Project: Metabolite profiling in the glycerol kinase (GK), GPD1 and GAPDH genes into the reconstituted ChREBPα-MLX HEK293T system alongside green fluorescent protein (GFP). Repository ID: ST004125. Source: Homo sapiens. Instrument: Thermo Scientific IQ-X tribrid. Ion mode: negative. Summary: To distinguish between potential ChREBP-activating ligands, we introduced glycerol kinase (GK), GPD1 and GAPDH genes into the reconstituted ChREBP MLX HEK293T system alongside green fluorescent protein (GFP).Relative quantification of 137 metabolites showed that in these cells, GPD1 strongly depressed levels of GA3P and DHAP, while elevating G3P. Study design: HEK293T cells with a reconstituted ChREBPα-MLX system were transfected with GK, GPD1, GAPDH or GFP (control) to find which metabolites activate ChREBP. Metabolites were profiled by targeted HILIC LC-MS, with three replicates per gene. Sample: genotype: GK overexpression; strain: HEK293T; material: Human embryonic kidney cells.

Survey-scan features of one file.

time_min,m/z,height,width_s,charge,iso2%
5.45,185.093,6.9e4,17,-,-
5.45,127.051,6.2e4,14,-,-
5.45,184.020,3.8e4,15,-,-
5.45,258.075,2.3e4,9,-,-
5.45,417.180,2.0e4,21,-,-
5.45,143.082,1.9e4,12,-,-
5.45,375.023,1.6e4,15,-,-
5.45,392.113,1.6e4,11,-,-
5.45,215.056,1.6e4,99,-,-
5.45,237.055,1.6e4,11,-,-
5.47,229.048,1.5e5,17,1,34
5.47,125.072,3.5e4,12,-,-
5.47,187.082,2.5e4,11,-,-
5.47,221.033,2.2e4,9,-,-
5.47,188.069,1.5e4,9,-,-
5.47,172.830,1.5e4,20,-,-
5.50,221.012,5.9e4,12,-,-
5.50,187.042,5.8e4,11,-,-
5.50,170.833,2.6e4,20,-,-
5.50,178.018,1.6e4,27,-,-
5.50,168.836,1.5e4,26,-,-
5.50,175.054,1.4e4,14,-,-
5.52,246.109,9.6e4,9,1,-
5.52,189.088,6.3e4,11,-,-
5.52,291.102,3.5e4,18,-,-
5.52,304.115,3.1e4,15,-,-
5.52,260.096,3.0e4,9,1,-
5.52,376.118,1.9e4,8,-,-
5.55,184.098,8.1e4,9,-,-
5.55,309.112,2.7e4,11,-,-
5.55,402.134,1.7e4,12,-,-
5.55,313.151,1.3e4,14,-,-
5.57,190.054,1.1e5,9,-,-
5.57,219.099,5.1e4,12,-,-
5.57,330.167,3.4e4,11,-,-
5.57,254.080,1.9e4,12,-,-
5.57,130.039,1.3e4,14,-,-
5.57,110.061,1.3e4,9,-,-
5.57,234.098,1.3e4,9,-,-
5.60,278.055,2.0e5,8,1,30
5.60,87.009,1.8e5,8,-,-
5.60,418.183,1.7e5,14,1,-
5.60,92.928,1.7e5,23,-,-
5.60,135.030,1.7e5,17,1,-
5.60,110.899,1.6e5,25,-,-
5.60,76.970,1.6e5,6,-,-
5.60,74.025,1.5e5,6,-,-
5.60,153.030,1.3e5,8,1,-
5.60,94.925,1.3e5,23,-,-
5.60,411.127,1.3e5,8,1,-
5.60,265.094,1.2e5,8,1,-
5.60,312.908,9.4e4,14,1,39
5.60,246.057,9.3e4,45,-,-
5.60,209.934,9.2e4,34,1,34
5.60,232.924,8.8e4,35,-,-
5.60,239.059,7.4e4,9,1,38
5.60,91.029,7.4e4,9,-,-
5.60,198.954,7.4e4,14,-,-
5.60,78.959,7.1e4,8,-,-
5.60,129.067,6.8e4,8,-,-
5.60,169.098,6.5e4,48,1,-
5.60,180.033,6.1e4,20,1,-
5.60,212.069,6.0e4,37,-,-
5.60,87.056,5.7e4,6,-,-
5.60,88.040,5.7e4,9,-,-
5.60,85.004,5.6e4,8,-,-
5.60,277.015,4.8e4,11,-,-
5.60,293.115,4.3e4,11,-,-
5.60,102.056,4.2e4,9,-,-
5.60,454.159,4.0e4,12,1,39
5.60,114.902,3.8e4,9,-,-
5.60,116.018,3.7e4,20,-,-
5.60,75.009,3.6e4,8,-,-
5.60,201.088,3.5e4,22,-,-
5.60,367.118,3.4e4,12,-,-
5.60,154.975,3.4e4,32,-,-
5.60,95.980,3.2e4,37,-,-
5.60,336.898,3.2e4,17,1,-
5.60,234.931,2.9e4,12,-,-
5.60,160.061,2.8e4,25,-,-
5.60,114.020,2.7e4,22,-,-
5.60,80.965,2.7e4,6,-,-
5.60,190.018,2.6e4,15,-,-
5.60,258.921,2.6e4,17,-,-
5.60,204.064,2.6e4,9,-,-
5.60,242.078,2.6e4,9,-,-
5.60,311.912,2.3e4,14,-,-
5.60,236.060,2.3e4,18,-,-
5.60,71.014,2.2e4,6,-,-
5.60,246.044,2.1e4,23,-,-
5.60,174.947,2.1e4,29,-,-
5.60,261.041,2.0e4,9,-,-
5.60,196.065,2.0e4,31,-,-
5.60,279.012,1.9e4,9,-,-
5.60,309.171,1.8e4,21,-,-
5.60,249.055,1.8e4,23,-,-
5.60,342.167,1.7e4,14,-,-
5.60,183.041,1.6e4,6,-,-
5.60,116.050,1.6e4,8,-,-
5.60,347.036,1.6e4,8,-,-
5.60,82.030,1.5e4,8,-,-
5.60,293.176,1.5e4,23,-,-
5.60,73.029,1.5e4,9,-,-
5.60,350.947,1.4e4,12,-,-
5.60,100.004,1.4e4,9,-,-
5.60,159.093,1.3e4,8,-,-
5.60,238.128,1.3e4,26,-,-
5.60,306.076,1.3e4,41,-,-
5.62,186.113,1.8e5,17,1,-
5.62,230.103,1.4e5,17,1,-
5.62,259.130,9.0e4,21,1,-
5.62,185.022,7.9e4,11,-,-
5.62,330.919,7.2e4,15,1,43
5.62,141.067,3.9e4,26,-,-
5.62,248.054,3.5e4,46,-,-
5.62,132.946,3.4e4,25,-,-
5.62,252.941,3.1e4,15,-,-
5.62,671.325,2.8e4,9,1,-
5.62,447.209,2.8e4,12,-,-
5.62,276.931,2.8e4,17,-,-
5.62,180.053,2.6e4,8,-,-
5.62,212.928,2.2e4,32,-,-
5.62,154.947,2.1e4,32,-,-
5.62,197.958,1.9e4,14,-,-
5.62,329.922,1.7e4,15,-,-
5.62,233.924,1.6e4,32,-,-
5.62,264.058,1.4e4,35,-,-
5.62,228.099,1.4e4,15,-,-
5.62,242.114,1.4e4,26,-,-
5.62,187.019,1.4e4,11,-,-
5.62,756.297,1.4e4,8,-,-
5.62,301.140,1.3e4,8,-,-
5.62,329.146,1.3e4,9,-,-
5.62,254.938,1.3e4,15,-,-
5.65,287.125,5.2e4,9,-,-
5.65,275.104,1.7e4,9,-,-
5.67,269.054,1.5e5,8,1,30
5.67,233.078,8.5e4,11,1,-
5.67,188.093,6.8e4,12,1,-
5.67,283.105,4.0e4,9,-,-
5.67,211.109,1.9e4,25,-,-
5.70,278.124,1.9e5,9,1,-
5.70,158.082,7.2e4,11,1,-
5.70,244.094,5.6e4,8,-,-
5.70,283.068,4.9e4,11,1,-
5.70,314.101,2.3e4,12,-,-
5.70,143.046,2.0e4,11,-,-
5.70,221.093,1.9e4,8,-,-
5.70,165.837,1.9e4,29,-,-
5.70,163.840,1.8e4,28,-,-
5.70,319.045,1.6e4,9,-,-
5.73,363.141,1.3e4,9,-,-
5.75,137.035,1.8e4,19,-,-
5.75,132.886,1.8e4,19,-,-
5.78,128.892,3.9e4,17,1,-
5.78,109.041,2.6e4,13,-,-
5.81,130.889,4.4e4,19,-,-
5.81,219.014,2.0e4,11,-,-
5.81,315.100,1.6e4,9,-,-
5.81,70.946,1.6e4,19,-,-
5.81,142.973,1.4e4,17,-,-
5.81,134.943,1.3e4,26,-,-
5.83,151.061,1.7e5,11,1,-
5.83,215.067,1.4e5,11,1,-
5.83,237.024,1.1e5,14,-,-
5.83,236.028,3.0e4,12,-,-
5.86,140.976,1.2e4,19,-,-
5.88,311.115,1.6e5,11,1,-
5.88,254.038,1.4e5,14,-,-
5.88,310.119,4.2e4,11,-,-
5.88,415.089,3.4e4,12,-,-
5.88,256.035,2.2e4,16,-,-
5.88,257.031,1.7e4,14,-,-
5.88,193.017,1.7e4,14,-,-
5.88,202.120,1.6e4,11,-,-
5.91,171.066,7.3e4,8,-,-
5.91,352.088,5.7e4,8,-,-
5.91,177.057,5.2e4,8,-,-
5.91,432.162,5.0e4,8,1,-
5.91,171.041,3.6e4,9,-,-
5.91,152.048,3.0e4,6,-,-
5.91,192.038,2.6e4,12,-,-
5.91,162.023,2.2e4,11,-,-
5.91,414.093,2.0e4,12,-,-
5.91,127.076,1.8e4,8,-,-
5.91,493.067,1.8e4,12,-,-
5.91,252.088,1.5e4,9,-,-
5.91,351.091,1.4e4,8,-,-
5.93,274.104,1.9e5,8,1,-
5.93,333.012,1.7e5,15,1,4
5.93,292.104,1.5e5,8,1,-
5.93,228.010,1.0e5,9,-,-
5.93,226.083,8.6e4,8,-,-
5.93,165.019,4.4e4,9,-,-
5.93,332.016,4.1e4,15,-,-
5.93,230.007,3.9e4,9,-,-
5.93,265.015,2.2e4,6,-,-
5.93,276.091,2.1e4,9,-,-
5.93,388.172,2.0e4,8,-,-
5.93,410.989,1.3e4,16,-,-
5.96,216.099,1.1e5,9,1,-
5.96,296.007,5.6e4,9,-,-
5.96,275.070,4.3e4,6,-,-
5.96,373.984,4.3e4,8,-,-
5.96,259.059,2.8e4,14,-,-
5.96,187.061,2.7e4,12,-,-
5.96,252.000,2.6e4,8,-,-
5.96,276.126,2.4e4,6,-,-
5.96,192.041,2.0e4,14,-,-
5.96,209.994,1.4e4,9,-,-
5.96,295.011,1.4e4,9,-,-
5.96,340.998,1.4e4,9,-,-
5.96,255.110,1.3e4,12,-,-
5.99,286.912,1.4e5,48,-,-
5.99,217.083,1.0e5,17,-,-
5.99,288.909,6.0e4,37,-,-
5.99,116.075,4.9e4,11,-,-
5.99,116.074,4.9e4,11,-,-
5.99,268.901,4.5e4,9,-,-
5.99,404.167,3.8e4,15,1,-
5.99,450.173,3.6e4,8,-,-
5.99,312.908,3.4e4,11,-,-
5.99,187.061,3.1e4,14,-,-
5.99,336.898,2.6e4,8,-,-
5.99,116.076,2.4e4,12,-,-
5.99,378.097,2.4e4,8,-,-
5.99,287.911,2.1e4,35,-,-
5.99,214.049,2.0e4,15,-,-
5.99,270.898,2.0e4,9,-,-
5.99,187.072,1.9e4,27,-,-
5.99,217.108,1.8e4,24,-,-
5.99,224.093,1.8e4,15,-,-
5.99,356.146,1.8e4,8,-,-
5.99,151.026,1.7e4,15,-,-
5.99,263.055,1.6e4,6,-,-
5.99,440.144,1.5e4,18,-,-
5.99,152.999,1.4e4,8,-,-
5.99,314.905,1.4e4,9,-,-
5.99,364.889,1.3e4,32,-,-
6.01,175.072,1.4e5,9,1,-
6.01,259.075,1.6e4,15,-,-
6.01,548.203,1.5e4,6,-,-
6.01,254.103,1.4e4,12,-,-
6.04,293.114,7.3e4,8,-,-
6.04,319.097,3.4e4,10,-,-
6.04,315.131,3.0e4,8,-,-
6.04,199.054,2.1e4,6,-,-
6.04,228.088,1.4e4,9,-,-
6.06,249.055,4.9e4,6,-,-
6.06,502.215,4.3e4,8,-,-
6.06,201.124,2.8e4,9,-,-
6.06,331.984,1.7e4,6,-,-
6.06,182.029,1.4e4,9,-,-
6.06,277.032,1.3e4,9,-,-
6.09,238.039,5.8e4,10,-,-
6.09,277.086,3.3e4,14,-,-
6.09,299.136,1.3e4,12,-,-
6.11,218.103,2.1e5,24,1,-
6.11,293.068,1.9e5,9,-,-
6.11,81.046,1.7e5,6,-,-
6.11,302.105,1.6e5,9,1,-
6.11,125.036,1.5e5,6,-,-
6.11,297.004,1.4e5,6,-,-
6.11,136.892,1.4e5,13,-,-
6.11,118.992,1.4e5,6,-,-
6.11,272.036,1.2e5,7,-,-
6.11,206.067,1.2e5,6,-,-
6.11,126.031,1.1e5,6,-,-
6.11,237.124,1.0e5,24,1,-
6.11,169.834,9.9e4,9,-,-
6.11,167.836,9.5e4,7,-,-
6.11,188.075,9.3e4,12,-,-
6.11,338.082,9.3e4,10,1,37
6.11,260.089,8.6e4,9,-,-
6.11,289.086,8.2e4,7,-,-
6.11,232.082,8.0e4,6,-,-
6.11,215.055,7.7e4,13,-,-
6.11,265.148,7.6e4,21,1,-
6.11,158.046,7.2e4,7,-,-
6.11,130.957,6.6e4,16,-,-
6.11,246.080,6.5e4,6,1,-
6.11,303.120,5.8e4,8,-,-
6.11,171.831,5.7e4,7,-,-
6.11,292.072,5.3e4,9,-,-
6.11,279.099,5.3e4,9,-,-
6.11,305.081,5.2e4,6,-,-
6.11,185.022,5.2e4,7,-,-
6.11,274.033,4.6e4,7,-,-
6.11,231.087,4.2e4,6,-,-
6.11,191.020,4.1e4,18,-,-
6.11,110.061,3.6e4,9,-,-
6.11,78.986,3.6e4,9,-,-
6.11,273.098,3.5e4,10,-,-
6.11,327.181,3.4e4,13,-,-
6.11,144.085,3.1e4,13,-,-
6.11,337.086,3.0e4,7,-,-
6.11,229.108,2.7e4,22,-,-
6.11,290.070,2.6e4,9,-,-
6.11,309.171,2.4e4,15,-,-
6.11,201.077,2.4e4,7,-,-
6.11,217.071,2.4e4,12,-,-
6.11,292.032,2.3e4,7,-,-
6.11,417.180,2.3e4,7,-,-
6.11,143.071,2.2e4,22,-,-
6.11,229.071,2.1e4,18,-,-
6.11,212.093,2.0e4,7,-,-
6.11,216.010,2.0e4,9,-,-
6.11,225.088,1.9e4,9,-,-
6.11,86.025,1.9e4,16,-,-
6.11,193.071,1.8e4,7,-,-
6.11,308.187,1.8e4,10,-,-
6.11,140.072,1.7e4,7,-,-
6.11,321.095,1.7e4,9,-,-
6.11,316.151,1.7e4,18,-,-
6.11,247.118,1.7e4,6,-,-
6.11,257.103,1.6e4,9,-,-
6.11,173.829,1.5e4,10,-,-
6.11,163.061,1.3e4,13,-,-
6.14,293.010,1.7e5,7,-,-
6.14,116.035,1.5e5,7,-,-
6.14,136.863,9.0e4,18,-,-
6.14,88.040,7.7e4,18,-,-
6.14,147.030,7.5e4,13,-,-
6.14,295.007,7.4e4,6,-,-
6.14,98.025,6.5e4,18,-,-
6.14,97.973,5.8e4,16,-,-
6.14,274.999,5.7e4,9,-,-
6.14,239.023,4.8e4,6,-,-
6.14,87.045,4.8e4,10,-,-
6.14,112.040,3.9e4,13,-,-
6.14,150.033,3.7e4,6,-,-
6.14,256.989,3.5e4,7,-,-
6.14,301.109,3.2e4,10,-,-
6.14,221.012,3.0e4,6,-,-
6.14,276.996,2.9e4,4,-,-
6.14,148.991,2.5e4,7,-,-
6.14,137.024,1.8e4,16,-,-
6.14,221.066,1.6e4,7,-,-
6.14,89.247,1.6e4,16,-,-
6.14,259.082,1.6e4,7,-,-
6.14,165.075,1.5e4,12,-,-
6.14,353.048,1.4e4,13,-,-
6.16,125.024,5.9e4,12,-,-
6.16,107.035,2.8e4,12,-,-
6.16,131.071,1.7e4,16,-,-
6.18,242.078,1.5e5,10,-,-
6.18,276.109,7.8e4,9,-,-
6.18,207.979,6.6e4,12,-,-
6.18,282.084,3.7e4,10,-,-
6.18,148.044,3.6e4,9,-,-
6.18,156.066,3.3e4,10,-,-
6.18,318.061,3.0e4,7,-,-
6.18,245.103,2.4e4,15,-,-
6.18,132.900,2.3e4,12,-,-
6.18,445.083,2.0e4,4,-,-
6.18,198.077,1.9e4,9,-,-
6.18,265.039,1.6e4,9,-,-
6.21,162.982,2.0e5,18,1,-
6.21,129.056,1.9e5,18,-,-
6.21,103.999,1.8e5,9,-,-
6.21,110.097,1.4e5,13,1,-
6.21,126.031,1.4e5,12,-,-
6.21,245.114,1.3e5,13,1,-
6.21,126.905,1.1e5,15,-,-
6.21,337.095,1.1e5,6,-,-
6.21,290.099,1.1e5,6,-,-
6.21,85.004,1.1e5,10,-,-
6.21,126.998,1.0e5,15,-,-
6.21,88.004,1.0e5,16,-,-
6.21,74.025,9.8e4,16,-,-
6.21,76.970,8.6e4,16,-,-
6.21,217.017,8.0e4,9,-,-
6.21,273.109,7.0e4,7,-,-
6.21,127.015,6.8e4,16,1,-
6.21,164.012,6.7e4,16,-,-
6.21,290.775,6.6e4,18,-,-
6.21,185.057,5.5e4,10,-,-
6.21,209.976,5.4e4,13,-,-
6.21,227.103,5.0e4,13,-,-
6.21,135.895,4.7e4,12,-,-
6.21,95.014,4.1e4,10,-,-
6.21,100.040,4.1e4,16,-,-
6.21,98.969,4.0e4,18,-,-
6.21,262.061,3.7e4,15,-,-
6.21,397.116,3.7e4,7,-,-
6.21,189.077,3.5e4,13,-,-
6.21,156.030,3.1e4,13,-,-
6.21,230.078,3.1e4,6,-,-
6.21,174.023,2.8e4,7,-,-
6.21,433.193,2.7e4,9,-,-
6.21,166.009,2.6e4,12,-,-
6.21,117.056,2.5e4,18,-,-
6.21,217.049,2.5e4,10,-,-
6.21,99.009,2.3e4,16,-,-
6.21,215.869,2.3e4,9,-,-
6.21,95.980,2.2e4,13,-,-
6.21,214.201,2.2e4,12,-,-
6.21,174.828,2.1e4,9,-,-
6.21,471.079,1.7e4,7,-,-
6.21,197.022,1.5e4,12,-,-
